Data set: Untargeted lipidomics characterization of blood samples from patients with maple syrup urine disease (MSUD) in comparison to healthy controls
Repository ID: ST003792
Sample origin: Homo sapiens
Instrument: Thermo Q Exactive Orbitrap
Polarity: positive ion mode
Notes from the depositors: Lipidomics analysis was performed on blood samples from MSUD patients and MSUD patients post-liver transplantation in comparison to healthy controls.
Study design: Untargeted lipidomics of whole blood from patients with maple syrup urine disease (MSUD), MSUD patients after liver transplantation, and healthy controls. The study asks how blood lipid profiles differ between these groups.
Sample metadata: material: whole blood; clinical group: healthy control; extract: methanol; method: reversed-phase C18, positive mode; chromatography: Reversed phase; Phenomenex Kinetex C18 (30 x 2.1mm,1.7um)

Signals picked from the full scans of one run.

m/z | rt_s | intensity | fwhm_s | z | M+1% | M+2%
387.137 | 63 | 2.5e4 | 7 | - | - | -
365.209 | 63 | 2.4e4 | 8 | - | - | -
214.253 | 63 | 2.1e4 | 43 | - | - | -
261.155 | 63 | 9.9e3 | 9 | - | - | -
498.283 | 65 | 7.6e4 | 5 | - | - | -
573.304 | 65 | 4.9e4 | 5 | - | - | -
163.112 | 65 | 1.1e4 | 21 | - | - | -
157.123 | 65 | 9.3e3 | 17 | - | - | -
436.283 | 66 | 4.8e4 | 7 | - | - | -
374.327 | 66 | 2.1e4 | 10 | - | - | -
386.327 | 67 | 2.5e5 | 7 | 1 | 23 | -
512.335 | 67 | 1.8e5 | 7 | 1 | 29 | -
404.254 | 67 | 5.8e4 | 7 | - | - | -
532.281 | 67 | 4.6e4 | 7 | - | - | -
516.307 | 67 | 4.1e4 | 5 | - | - | -
298.274 | 67 | 3.8e4 | 13 | - | - | -
280.264 | 67 | 3.6e4 | 9 | - | - | -
420.228 | 67 | 3.2e4 | 5 | - | - | -
152.071 | 67 | 1.7e4 | 47 | - | - | -
213.112 | 67 | 1.2e4 | 8 | - | - | -
321.131 | 67 | 1.1e4 | 9 | - | - | -
574.314 | 69 | 6.8e4 | 5 | - | - | -
262.150 | 69 | 1.9e4 | 49 | - | - | -
388.254 | 69 | 1.3e4 | 26 | - | - | -
137.107 | 69 | 1.3e4 | 17 | - | - | -
265.143 | 69 | 1.2e4 | 16 | - | - | -
142.050 | 69 | 1.1e4 | 23 | - | - | -
300.202 | 69 | 1.1e4 | 18 | - | - | -
446.324 | 70 | 2.1e5 | 4 | - | - | -
462.298 | 70 | 1.3e5 | 5 | 1 | 32 | -
452.277 | 70 | 1.0e5 | 5 | - | - | -
186.080 | 70 | 7.5e4 | 91 | - | - | -
394.272 | 70 | 6.4e4 | 7 | - | - | -
298.347 | 70 | 3.5e4 | 9 | - | - | -
846.549 | 70 | 3.2e4 | 10 | 1 | 48 | -
293.211 | 70 | 2.5e4 | 8 | - | - | -
139.087 | 70 | 1.9e4 | 47 | - | - | -
243.159 | 70 | 1.7e4 | 44 | - | - | -
139.988 | 70 | 1.6e4 | 43 | - | - | -
167.034 | 70 | 1.5e4 | 25 | - | - | -
282.279 | 70 | 1.5e4 | 18 | - | - | -
260.149 | 70 | 1.4e4 | 43 | - | - | -
199.169 | 70 | 1.3e4 | 16 | - | - | -
186.149 | 70 | 1.3e4 | 30 | - | - | -
164.930 | 70 | 1.3e4 | 35 | - | - | -
244.191 | 70 | 1.3e4 | 17 | - | - | -
140.002 | 70 | 1.3e4 | 33 | - | - | -
379.285 | 70 | 1.2e4 | 14 | - | - | -
144.982 | 70 | 1.2e4 | 34 | - | - | -
271.190 | 70 | 1.1e4 | 25 | - | - | -
169.122 | 70 | 1.1e4 | 8 | - | - | -
384.296 | 70 | 1.1e4 | 18 | - | - | -
151.112 | 70 | 1.1e4 | 17 | - | - | -
144.138 | 70 | 1.0e4 | 10 | - | - | -
524.298 | 71 | 2.0e5 | 9 | 1 | 29 | -
181.029 | 71 | 6.5e4 | 111 | - | - | -
599.319 | 71 | 5.5e4 | 8 | - | - | -
172.153 | 71 | 5.3e4 | 138 | - | - | -
269.175 | 71 | 1.3e4 | 25 | - | - | -
182.190 | 71 | 1.2e4 | 9 | - | - | -
227.164 | 71 | 1.1e4 | 25 | - | - | -
722.503 | 72 | 2.2e4 | 5 | - | - | -
467.374 | 72 | 1.9e4 | 8 | - | - | -
582.295 | 74 | 2.4e5 | 5 | 1 | 32 | -
566.321 | 74 | 2.3e5 | 5 | 1 | 31 | -
274.274 | 74 | 9.0e4 | 103 | 1 | 21 | -
337.273 | 74 | 7.8e4 | 10 | - | - | -
361.273 | 74 | 7.5e4 | 4 | - | - | -
360.256 | 74 | 6.3e4 | 8 | - | - | -
154.044 | 74 | 4.3e4 | 74 | - | - | -
389.111 | 74 | 4.3e4 | 6 | - | - | -
634.453 | 74 | 3.6e4 | 9 | - | - | -
678.477 | 74 | 2.9e4 | 9 | - | - | -
257.267 | 74 | 1.3e4 | 17 | - | - | -
172.116 | 74 | 1.3e4 | 16 | - | - | -
412.342 | 75 | 1.5e5 | 5 | 1 | 28 | -
602.329 | 75 | 1.4e5 | 5 | 1 | 39 | -
674.232 | 75 | 9.2e4 | 6 | 1 | 32 | -
194.118 | 75 | 8.9e4 | 85 | - | - | -
734.250 | 75 | 8.2e4 | 5 | - | - | -
624.325 | 75 | 7.9e4 | 6 | - | - | -
130.083 | 75 | 7.2e4 | 6 | - | - | -
227.223 | 75 | 6.6e4 | 70 | - | - | -
176.139 | 75 | 6.1e4 | 66 | - | - | -
502.331 | 75 | 5.3e4 | 5 | - | - | -
339.289 | 75 | 3.5e4 | 10 | - | - | -
199.133 | 75 | 2.0e4 | 77 | - | - | -
193.122 | 75 | 1.8e4 | 44 | - | - | -
211.144 | 75 | 1.2e4 | 30 | - | - | -
152.047 | 76 | 1.3e5 | 81 | - | - | -
210.100 | 76 | 6.3e4 | 45 | - | - | -
207.159 | 76 | 5.2e4 | 131 | - | - | -
178.123 | 76 | 4.4e4 | 127 | - | - | -
297.082 | 76 | 4.0e4 | 8 | - | - | -
199.001 | 76 | 3.1e4 | 99 | - | - | -
590.427 | 76 | 2.8e4 | 10 | - | - | -
212.097 | 76 | 2.7e4 | 27 | - | - | -
402.359 | 76 | 2.5e4 | 5 | - | - | -
237.170 | 76 | 1.6e4 | 40 | - | - | -
288.181 | 76 | 1.6e4 | 44 | - | - | -
